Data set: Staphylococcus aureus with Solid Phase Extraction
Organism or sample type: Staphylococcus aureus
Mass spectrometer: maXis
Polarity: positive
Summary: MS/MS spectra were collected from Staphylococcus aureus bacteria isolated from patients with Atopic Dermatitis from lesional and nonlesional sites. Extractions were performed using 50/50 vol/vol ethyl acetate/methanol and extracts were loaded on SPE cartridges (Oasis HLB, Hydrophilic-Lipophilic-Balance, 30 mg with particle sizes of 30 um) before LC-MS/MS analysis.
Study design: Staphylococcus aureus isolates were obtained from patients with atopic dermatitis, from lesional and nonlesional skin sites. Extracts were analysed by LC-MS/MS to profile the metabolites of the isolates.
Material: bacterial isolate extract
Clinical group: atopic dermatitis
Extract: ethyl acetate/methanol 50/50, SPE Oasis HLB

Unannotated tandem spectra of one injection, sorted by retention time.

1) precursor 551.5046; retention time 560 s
strong (>30%): 551.5018
medium (5-30%): 107.0833 123.1148 207.2130 231.1694 365.2211 549.4675
weak (<5%): 184.8841 532.4065

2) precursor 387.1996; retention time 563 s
strong (>30%): 387.1964
medium (5-30%): 161.9645 234.1404 264.0663 287.1513 319.1912 341.1581 341.2057 385.1916 385.2529
weak (<5%): 342.1914

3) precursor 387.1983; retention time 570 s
strong (>30%): 385.2155 387.2040
medium (5-30%): 96.0850 155.0708 190.8726 216.1334 223.0899 351.1861 385.2948 385.3946

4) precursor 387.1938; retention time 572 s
strong (>30%): 387.1964
medium (5-30%): 329.1148 347.9435 385.2122 385.2598
weak (<5%): 341.1905

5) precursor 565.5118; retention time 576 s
strong (>30%): 166.1102 225.0755 237.1091 279.2729 281.3021 282.2389 282.2794 282.2994 299.3003 309.3203 310.2578 310.3016 327.3327 365.1395 396.0470 396.9934 547.2058 562.3229 562.4241 563.3659 563.4672 563.5482

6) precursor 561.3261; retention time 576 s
strong (>30%): 363.1931 397.1678 499.4911 559.3733 559.4709 559.4956
medium (5-30%): 249.1050 280.2517 282.2791 343.1352 393.9604 515.3281 559.1251 559.5408

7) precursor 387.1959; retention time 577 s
strong (>30%): 385.2573 387.1942
medium (5-30%): 191.9881 192.0788 223.0890 249.1558 303.1260 327.0723 339.3538 344.8127 358.8750 371.2134 385.1539 385.2174

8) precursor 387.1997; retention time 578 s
strong (>30%): 387.1962
medium (5-30%): 123.1193 144.9736 276.1611 283.1438 385.2526
weak (<5%): 181.0829

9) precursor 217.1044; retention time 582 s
strong (>30%): 217.1033
medium (5-30%): 176.9574 215.1264

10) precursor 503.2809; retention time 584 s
strong (>30%): 503.2831
medium (5-30%): 250.1032 267.1274 339.0888 399.2382 457.2675 500.2707 501.2459 501.3072

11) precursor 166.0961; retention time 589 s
strong (>30%): 166.0943
medium (5-30%): 124.0855
weak (<5%): 125.0850

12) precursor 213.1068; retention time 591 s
strong (>30%): 213.1095
medium (5-30%): 166.9967

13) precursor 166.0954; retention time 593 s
strong (>30%): 124.0878 166.0947
medium (5-30%): 125.0687 125.0883 149.0925

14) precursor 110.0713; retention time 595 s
strong (>30%): 110.0694
medium (5-30%): 92.9349

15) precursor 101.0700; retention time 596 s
strong (>30%): 101.0696
weak (<5%): 83.0829

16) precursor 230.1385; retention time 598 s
strong (>30%): 230.1388
weak (<5%): 124.0788 146.9588 147.9554 189.0993 190.0652 198.8131 212.2305

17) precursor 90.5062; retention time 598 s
strong (>30%): 78.9976 88.0038 88.9954
medium (5-30%): 87.0026

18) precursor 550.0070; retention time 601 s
strong (>30%): 92.9391 113.9572 115.9560 133.9645 168.9395 228.9098 246.9152 247.9327 250.9390 259.9374 331.2107 342.9167 404.9477 454.9372 502.1863 526.9609 526.9883 527.0443 538.0054 539.0038
medium (5-30%): 190.9569 248.9147
